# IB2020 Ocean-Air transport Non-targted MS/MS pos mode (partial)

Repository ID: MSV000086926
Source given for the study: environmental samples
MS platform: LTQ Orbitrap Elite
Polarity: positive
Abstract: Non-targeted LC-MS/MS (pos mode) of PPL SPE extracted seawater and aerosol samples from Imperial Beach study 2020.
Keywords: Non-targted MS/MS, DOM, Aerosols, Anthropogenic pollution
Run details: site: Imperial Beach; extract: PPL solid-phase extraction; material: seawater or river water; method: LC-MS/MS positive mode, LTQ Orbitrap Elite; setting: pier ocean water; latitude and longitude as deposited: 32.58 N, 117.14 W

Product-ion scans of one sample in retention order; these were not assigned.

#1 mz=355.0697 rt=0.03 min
strong (>30%): 91.0567 268.9772 285.0085 303.0188 355.0686
medium (5-30%): 114.0721 286.9872
weak (<5%): 50.9131 73.0462 93.0354 108.1179 149.9892 180.0705 208.1803

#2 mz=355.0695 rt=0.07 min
strong (>30%): 91.0567 268.9770 285.0081 303.0182 355.0679
medium (5-30%): 73.0462 114.0723 286.9873 304.9953
weak (<5%): 87.9937 193.9827 224.8627 225.8857 231.0133

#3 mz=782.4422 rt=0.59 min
strong (>30%): 198.8610 254.8224 256.8194 258.8165 314.7776 372.7362
medium (5-30%): 80.9472 82.9440 196.8642 312.7803 316.7743 374.7310 430.6936 432.6897

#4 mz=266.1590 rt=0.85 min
strong (>30%): 184.0482 193.0535 266.1574
medium (5-30%): 147.0300 156.0351 168.0352 175.0430 177.0406 248.0903
weak (<5%): 138.0242 148.0382 163.0434

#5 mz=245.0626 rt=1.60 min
strong (>30%): 245.0622
weak (<5%): 126.0112 146.0804 170.0795 173.0940 185.0935 187.0565 199.0740 199.1111 203.1049 217.0998 227.1046 227.1408

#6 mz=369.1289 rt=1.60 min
strong (>30%): 351.1173 369.1251
medium (5-30%): 305.1137 307.1253 319.0909 323.1207 333.1078 337.1017 351.1552
weak (<5%): 275.1009 291.0969 309.1069 334.0897 352.0983

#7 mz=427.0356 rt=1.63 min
strong (>30%): 269.1122 427.0344
medium (5-30%): 271.1279 285.1067 299.1226 300.1300
weak (<5%): 212.0546 213.0862 241.1176 244.0805 253.1174 257.0750 283.1276 409.1190

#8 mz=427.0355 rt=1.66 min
strong (>30%): 269.1121 427.0342
medium (5-30%): 271.1277 299.1224 300.1308
weak (<5%): 212.0542 213.0856 216.0854 241.1171 244.0801 253.1179 257.0768 283.1275 285.1068

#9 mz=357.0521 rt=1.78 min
strong (>30%): 277.0945 357.0508
weak (<5%): 207.0529 233.0686 251.0789 295.1050 339.1199

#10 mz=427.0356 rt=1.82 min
strong (>30%): 269.1123 427.0345
medium (5-30%): 271.1279 285.1073 299.1227
weak (<5%): 212.0541 213.0864 239.1021 241.1174 244.0806 253.1174 257.0757 283.1283 300.1302

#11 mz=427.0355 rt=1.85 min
strong (>30%): 269.1119 427.0339
medium (5-30%): 271.1274 285.1069 299.1224 300.1292
weak (<5%): 136.0611 212.0547 241.1162 244.0806 253.1173 257.0743 283.1271 409.1207

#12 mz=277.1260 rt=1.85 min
strong (>30%): 259.1141 277.1242
weak (<5%): 231.0768

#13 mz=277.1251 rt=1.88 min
strong (>30%): 259.1140 277.1240
weak (<5%): 231.0758

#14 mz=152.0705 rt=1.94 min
strong (>30%): 152.0706
medium (5-30%): 110.0593
weak (<5%): 124.0749 134.0599

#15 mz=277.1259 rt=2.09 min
strong (>30%): 259.1140 277.1244
weak (<5%): 120.0800 166.0855 231.1128 233.1277 259.0739

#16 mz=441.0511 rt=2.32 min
strong (>30%): 283.1277 285.1432 441.0498
medium (5-30%): 299.1224 313.1382 314.1453
weak (<5%): 226.0701 241.1173 253.1172 258.0960 267.1327 271.0911 284.1310 297.1432

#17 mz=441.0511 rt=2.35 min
strong (>30%): 283.1277 285.1432 441.0499
medium (5-30%): 284.1311 299.1224 313.1381 314.1447
weak (<5%): 226.0704 227.1017 258.0960 267.1328 271.0912 286.1466 297.1430

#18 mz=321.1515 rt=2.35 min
strong (>30%): 303.1402 321.1499
medium (5-30%): 304.1441
weak (<5%): 289.1170

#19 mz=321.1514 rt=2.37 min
strong (>30%): 303.1403 321.1499
medium (5-30%): 304.1440
weak (<5%): 289.1172

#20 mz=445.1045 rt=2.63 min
strong (>30%): 365.1467 445.1039
weak (<5%): 277.0954 305.1439 321.1205 399.1520 427.1457

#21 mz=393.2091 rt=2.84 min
strong (>30%): 393.2083
weak (<5%): 347.1660

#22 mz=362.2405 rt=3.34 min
strong (>30%): 362.2401

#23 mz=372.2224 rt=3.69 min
strong (>30%): 372.2169
medium (5-30%): 242.1740 259.2011 355.2579
weak (<5%): 354.2739

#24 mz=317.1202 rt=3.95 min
strong (>30%): 317.1206
medium (5-30%): 317.1536

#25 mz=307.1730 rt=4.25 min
strong (>30%): 185.1358 307.1721
medium (5-30%): 164.0701 186.1392
weak (<5%): 138.0909 152.0702 182.0806 198.0310 275.1450

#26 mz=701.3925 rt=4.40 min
strong (>30%): 701.3892

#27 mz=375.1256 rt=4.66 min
strong (>30%): 375.1264
weak (<5%): 303.1769

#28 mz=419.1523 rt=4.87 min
strong (>30%): 419.1455 419.1867

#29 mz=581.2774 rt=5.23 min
strong (>30%): 581.2698
medium (5-30%): 581.3397

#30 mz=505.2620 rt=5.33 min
strong (>30%): 505.2588
weak (<5%): 86.0964 109.0645 111.0803 165.0914 175.0747 179.1061 219.1012 305.1507 306.1527 329.3174 461.1740 473.1894 487.1975

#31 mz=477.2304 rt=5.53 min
strong (>30%): 477.2254
weak (<5%): 140.9821 305.1502 400.8062 405.2443 419.2191

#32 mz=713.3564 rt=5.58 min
strong (>30%): 713.3588
weak (<5%): 206.4855 397.0754

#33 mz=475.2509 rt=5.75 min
strong (>30%): 475.2451
weak (<5%): 375.3842 457.1408

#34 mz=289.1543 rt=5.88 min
strong (>30%): 122.0595 138.0908 150.0544 164.0700 272.1273 289.1559
medium (5-30%): 97.0643 108.0439 140.1064 151.0574 152.0700 230.1168 244.1324
weak (<5%): 174.0907

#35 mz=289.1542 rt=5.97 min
strong (>30%): 122.0594 138.0907 140.1063 150.0543 164.0699 272.1270
medium (5-30%): 97.0642 108.0438 152.0699 160.0750 230.1165 244.0966 244.1320 261.1594

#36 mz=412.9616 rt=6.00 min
strong (>30%): 190.9052 345.2166 377.2434
medium (5-30%): 165.0914 175.1104 258.1847 319.0413 327.2046 334.9488 349.1797 350.2146 381.1782 394.2713 395.3646

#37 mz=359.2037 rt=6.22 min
strong (>30%): 359.2027
medium (5-30%): 359.1665

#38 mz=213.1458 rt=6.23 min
strong (>30%): 213.1452
weak (<5%): 171.1165 185.0951 185.1321

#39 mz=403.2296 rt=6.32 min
strong (>30%): 403.2309
weak (<5%): 256.1886 343.1539 371.1483 385.2009

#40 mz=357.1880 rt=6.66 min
strong (>30%): 357.1887
medium (5-30%): 58.0647 123.1110 123.1202 124.1234 140.1467 141.1503
weak (<5%): 59.0681 84.0784 124.1142 140.1358 141.1390 217.1429 218.1465

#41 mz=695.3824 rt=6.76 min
strong (>30%): 695.3809
weak (<5%): 89.9617 135.1079 156.1012 169.2204 184.0731 518.1429 546.1808 549.1627 574.5567 587.2501 588.5539 663.1868 689.3843

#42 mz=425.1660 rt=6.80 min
strong (>30%): 207.0908
medium (5-30%): 173.0645 192.0801 208.0942 235.0968 365.1471 379.1484
weak (<5%): 180.0797 209.0966 231.1365 258.1019 323.1360 341.1763 364.1365

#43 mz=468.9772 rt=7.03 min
strong (>30%): 468.9763
medium (5-30%): 169.0127 174.0670 175.0747
weak (<5%): 176.0784 186.0153 300.9710 324.0624 326.9505 342.0723

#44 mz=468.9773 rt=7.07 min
strong (>30%): 468.9761
medium (5-30%): 169.0125 174.0669
weak (<5%): 175.0746 186.0152 300.9709 324.0621 326.9499 342.0720

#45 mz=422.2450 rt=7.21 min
strong (>30%): 390.2182
medium (5-30%): 391.2213 422.2446

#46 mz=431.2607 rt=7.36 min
strong (>30%): 270.2415 298.2362
medium (5-30%): 107.0851 149.0961 325.1792 339.1580 353.1744 357.9011 359.2015 371.1847 371.2346 399.1833 413.1908 413.2334

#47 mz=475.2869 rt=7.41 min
strong (>30%): 474.3469 475.2826
weak (<5%): 475.1995

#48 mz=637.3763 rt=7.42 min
strong (>30%): 637.3786
medium (5-30%): 184.0735 289.1543 387.1910 512.2784
weak (<5%): 89.0600 119.0848 175.1117 197.8303 215.1079 259.0968 270.0176 369.0963 494.2314

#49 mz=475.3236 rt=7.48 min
strong (>30%): 475.3204
medium (5-30%): 235.1220
weak (<5%): 95.0851 107.0849 121.1002 123.0797 124.9992 145.0992 151.0744 159.1154 161.0952 163.0741 219.1369 457.2181

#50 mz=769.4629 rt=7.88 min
strong (>30%): 709.4409 769.4622
medium (5-30%): 691.4297 710.4403
weak (<5%): 184.0733 185.0219 191.1049 322.1734 352.6582 495.4108 611.5657 673.4205 710.3246 751.4442

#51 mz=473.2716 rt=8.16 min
strong (>30%): 123.0805 175.1121 187.1473 217.1225 233.1527 249.1457 317.1749 349.2130 363.2313 381.2421 399.2519 409.2360 437.3036 455.3185

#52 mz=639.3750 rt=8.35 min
strong (>30%): 291.1692
medium (5-30%): 166.0867 208.0959 301.1529 311.1991 333.1801
weak (<5%): 207.8269 384.1077 474.7649 559.8726 562.7027

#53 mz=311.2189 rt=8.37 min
strong (>30%): 311.2180
weak (<5%): 127.1112

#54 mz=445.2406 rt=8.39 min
strong (>30%): 445.2368
weak (<5%): 136.9992 155.0098 193.0253

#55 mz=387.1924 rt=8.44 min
strong (>30%): 331.1293
medium (5-30%): 175.0148 231.0772 275.0670
weak (<5%): 83.0486 101.0592 284.2576 355.1913 369.2052

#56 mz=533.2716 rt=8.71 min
strong (>30%): 104.1064 109.0635 132.1006 137.0949 161.0940 185.0403 217.1198 235.0949 371.2192 374.3033 527.9893
medium (5-30%): 107.0843 133.1007 163.1101

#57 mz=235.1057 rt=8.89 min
strong (>30%): 151.0384 235.1053
medium (5-30%): 111.0531
weak (<5%): 152.0417

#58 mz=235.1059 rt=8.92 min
strong (>30%): 151.0384 235.1053
medium (5-30%): 111.0530
weak (<5%): 152.0415

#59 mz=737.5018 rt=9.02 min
strong (>30%): 737.4995
weak (<5%): 184.0727

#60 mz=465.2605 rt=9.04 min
strong (>30%): 465.2598
medium (5-30%): 95.0852 107.0853 109.1007 121.1011 135.0800 135.1165 149.0957 155.0101 161.0954 324.2887 341.2637 447.2462 460.1637
